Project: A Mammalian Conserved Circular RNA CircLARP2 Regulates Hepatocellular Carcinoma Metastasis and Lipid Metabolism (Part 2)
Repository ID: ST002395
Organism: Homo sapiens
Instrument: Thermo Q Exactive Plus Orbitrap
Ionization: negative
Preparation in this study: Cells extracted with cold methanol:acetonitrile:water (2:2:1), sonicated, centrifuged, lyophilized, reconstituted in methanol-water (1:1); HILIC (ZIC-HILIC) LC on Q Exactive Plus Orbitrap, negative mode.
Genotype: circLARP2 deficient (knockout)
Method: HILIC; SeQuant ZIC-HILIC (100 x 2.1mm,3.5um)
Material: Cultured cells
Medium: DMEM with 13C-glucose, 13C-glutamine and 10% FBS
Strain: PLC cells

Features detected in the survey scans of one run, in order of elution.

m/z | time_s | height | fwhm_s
391.288 | 524 | 1.5e5 | 29
131.944 | 524 | 5.5e5 | 3
712.493 | 525 | 3.7e5 | 3
715.503 | 525 | 1.7e5 | 3
369.356 | 525 | 6.5e5 | 3
371.362 | 525 | 3.8e5 | 3
121.029 | 525 | 2.7e5 | 13
433.330 | 525 | 2.5e5 | 2
747.552 | 526 | 1.5e5 | 2
407.314 | 527 | 2.1e5 | 2
876.575 | 527 | 1.6e5 | 4
771.560 | 527 | 2.5e5 | 4
777.579 | 527 | 2.1e5 | 3
770.557 | 527 | 1.5e5 | 3
773.566 | 527 | 3.2e5 | 3
769.553 | 527 | 1.5e5 | 3
853.570 | 528 | 5.8e5 | 2
850.560 | 528 | 4.7e5 | 2
863.604 | 528 | 4.6e5 | 3
765.541 | 528 | 4.3e5 | 4
861.597 | 528 | 3.7e5 | 2
860.594 | 528 | 2.6e5 | 3
762.532 | 528 | 2.2e5 | 5
859.590 | 528 | 2.1e5 | 2
879.586 | 528 | 2.1e5 | 3
867.617 | 528 | 1.7e5 | 3
858.587 | 528 | 1.7e5 | 2
788.547 | 528 | 1.6e5 | 5
791.556 | 528 | 3.0e5 | 6
694.482 | 528 | 2.0e5 | 3
198.931 | 530 | 2.5e5 | 4
316.948 | 530 | 8.7e5 | 3
180.973 | 530 | 7.2e5 | 3
384.935 | 530 | 3.3e5 | 2
452.923 | 530 | 2.1e5 | 2
708.519 | 530 | 1.6e5 | 2
734.531 | 530 | 1.8e5 | 2
737.542 | 530 | 1.6e5 | 2
741.577 | 531 | 3.4e5 | 2
801.538 | 531 | 5.1e5 | 3
743.584 | 531 | 3.9e5 | 3
739.571 | 531 | 1.9e5 | 2
869.526 | 531 | 1.8e5 | 3
747.598 | 531 | 1.6e5 | 3
564.512 | 532 | 5.7e5 | 2
562.506 | 532 | 4.7e5 | 2
566.519 | 532 | 4.1e5 | 2
560.499 | 532 | 2.6e5 | 2
568.526 | 532 | 2.2e5 | 2
644.466 | 533 | 2.3e5 | 3
775.552 | 534 | 4.6e5 | 3
773.544 | 534 | 3.9e5 | 3
768.527 | 534 | 1.8e5 | 3
765.518 | 534 | 9.7e5 | 3
590.528 | 534 | 8.8e5 | 2
592.535 | 534 | 7.2e5 | 2
588.521 | 534 | 6.2e5 | 2
856.510 | 534 | 3.9e5 | 3
594.541 | 534 | 3.7e5 | 3
830.495 | 534 | 3.7e5 | 3
586.515 | 534 | 3.6e5 | 3
774.549 | 534 | 3.5e5 | 2
777.559 | 534 | 3.4e5 | 3
772.541 | 534 | 3.0e5 | 3
570.466 | 534 | 2.8e5 | 2
771.537 | 534 | 2.6e5 | 3
165.041 | 534 | 2.3e5 | 2
770.534 | 534 | 2.2e5 | 3
833.505 | 534 | 2.1e5 | 3
769.531 | 534 | 1.7e5 | 2
666.441 | 534 | 2.4e5 | 2
584.508 | 534 | 1.9e5 | 2
859.519 | 535 | 1.9e5 | 3
763.561 | 536 | 2.6e5 | 2
852.576 | 536 | 6.5e5 | 3
856.589 | 536 | 4.6e5 | 3
854.582 | 536 | 2.3e5 | 3
865.620 | 536 | 1.7e5 | 3
723.506 | 537 | 8.1e5 | 3
793.540 | 537 | 4.0e5 | 3
767.527 | 537 | 3.3e5 | 3
733.541 | 537 | 2.9e5 | 3
735.548 | 537 | 2.5e5 | 3
732.537 | 537 | 1.7e5 | 3
791.533 | 537 | 9.7e5 | 3
855.586 | 538 | 9.6e5 | 3
835.593 | 538 | 8.1e5 | 3
843.617 | 538 | 6.6e5 | 3
834.590 | 538 | 4.6e5 | 3
853.579 | 538 | 4.4e5 | 3
833.584 | 538 | 4.3e5 | 3
867.626 | 538 | 1.8e5 | 3
760.558 | 538 | 1.0e6 | 2
766.578 | 538 | 7.5e5 | 2
764.518 | 538 | 6.0e5 | 3
792.536 | 538 | 5.5e5 | 3
749.522 | 538 | 5.5e5 | 2
708.496 | 538 | 5.4e5 | 2
700.492 | 538 | 4.7e5 | 3
670.482 | 538 | 4.3e5 | 2
703.502 | 538 | 3.2e5 | 2
714.552 | 538 | 3.1e5 | 2
817.573 | 538 | 2.1e5 | 2
794.543 | 538 | 1.8e5 | 3
734.544 | 538 | 1.6e5 | 3
726.508 | 538 | 8.6e5 | 2
741.518 | 538 | 8.0e5 | 2
131.944 | 538 | 7.2e5 | 7
351.251 | 538 | 6.8e5 | 2
323.220 | 538 | 6.5e5 | 2
283.264 | 538 | 6.0e5 | 2
159.975 | 538 | 6.0e5 | 7
729.519 | 538 | 5.6e5 | 2
715.503 | 538 | 5.3e5 | 2
255.233 | 538 | 4.7e5 | 3
197.049 | 538 | 4.1e5 | 4
195.033 | 538 | 4.0e5 | 4
117.919 | 538 | 3.8e5 | 7
686.476 | 538 | 3.4e5 | 2
731.533 | 538 | 3.4e5 | 3
156.981 | 538 | 3.0e5 | 3
696.496 | 538 | 3.0e5 | 3
128.950 | 538 | 2.8e5 | 7
485.272 | 538 | 2.7e5 | 2
814.562 | 538 | 2.4e5 | 2
778.562 | 538 | 2.4e5 | 3
644.466 | 538 | 2.4e5 | 2
834.563 | 538 | 2.2e5 | 2
132.868 | 538 | 2.2e5 | 2
113.926 | 538 | 2.0e5 | 5
179.038 | 538 | 2.0e5 | 3
132.923 | 538 | 1.9e5 | 4
486.279 | 538 | 1.8e5 | 4
377.273 | 538 | 1.8e5 | 4
769.531 | 538 | 1.7e5 | 3
689.486 | 538 | 1.6e5 | 2
737.554 | 538 | 1.5e5 | 3
519.405 | 539 | 8.2e5 | 1
802.561 | 539 | 5.4e5 | 2
813.598 | 539 | 2.3e5 | 2
814.600 | 539 | 2.0e5 | 2
812.594 | 539 | 1.8e5 | 2
805.571 | 540 | 7.4e5 | 2
815.604 | 540 | 2.9e5 | 2
819.617 | 540 | 1.9e5 | 2
783.568 | 540 | 1.7e5 | 5
787.582 | 540 | 5.5e5 | 5
791.595 | 540 | 5.1e5 | 5
786.578 | 540 | 3.8e5 | 6
785.575 | 540 | 3.4e5 | 6
784.572 | 540 | 2.7e5 | 6
799.622 | 540 | 2.3e5 | 5
795.608 | 540 | 2.1e5 | 5
797.615 | 540 | 1.9e5 | 4
796.612 | 540 | 1.7e5 | 4
779.554 | 540 | 6.2e5 | 6
782.564 | 540 | 1.7e5 | 6
798.618 | 540 | 1.6e5 | 4
769.540 | 543 | 3.3e5 | 4
746.537 | 543 | 1.7e5 | 2
749.546 | 543 | 3.6e5 | 2
748.542 | 543 | 2.9e5 | 2
747.540 | 543 | 2.2e5 | 2
741.518 | 544 | 1.0e6 | 3
776.544 | 544 | 6.2e5 | 7
751.552 | 544 | 4.4e5 | 3
750.548 | 544 | 3.4e5 | 2
755.566 | 544 | 1.8e5 | 2
745.532 | 544 | 1.5e5 | 3
828.576 | 545 | 1.5e5 | 3
813.598 | 545 | 3.0e5 | 3
831.586 | 545 | 2.4e5 | 3
759.556 | 545 | 2.4e5 | 3
811.591 | 545 | 1.8e5 | 3
772.528 | 546 | 5.3e5 | 4
802.561 | 546 | 4.8e5 | 3
749.521 | 546 | 4.5e5 | 3
815.604 | 546 | 3.9e5 | 3
812.594 | 546 | 2.3e5 | 3
775.536 | 546 | 2.1e5 | 4
757.549 | 546 | 1.8e5 | 3
819.617 | 546 | 1.7e5 | 3
757.599 | 547 | 6.4e5 | 3
755.593 | 547 | 5.2e5 | 3
761.613 | 547 | 3.5e5 | 3
753.586 | 547 | 3.0e5 | 3
568.494 | 547 | 1.9e5 | 3
729.558 | 548 | 2.8e5 | 3
691.502 | 548 | 6.8e5 | 3
701.536 | 548 | 4.8e5 | 3
699.529 | 548 | 4.4e5 | 3
700.532 | 548 | 4.0e5 | 3
698.526 | 548 | 3.6e5 | 3
726.548 | 548 | 3.5e5 | 3
727.552 | 548 | 3.3e5 | 3
725.545 | 548 | 3.2e5 | 3
724.542 | 548 | 3.1e5 | 3
697.523 | 548 | 3.0e5 | 3
728.555 | 548 | 2.7e5 | 3
696.520 | 548 | 2.6e5 | 3
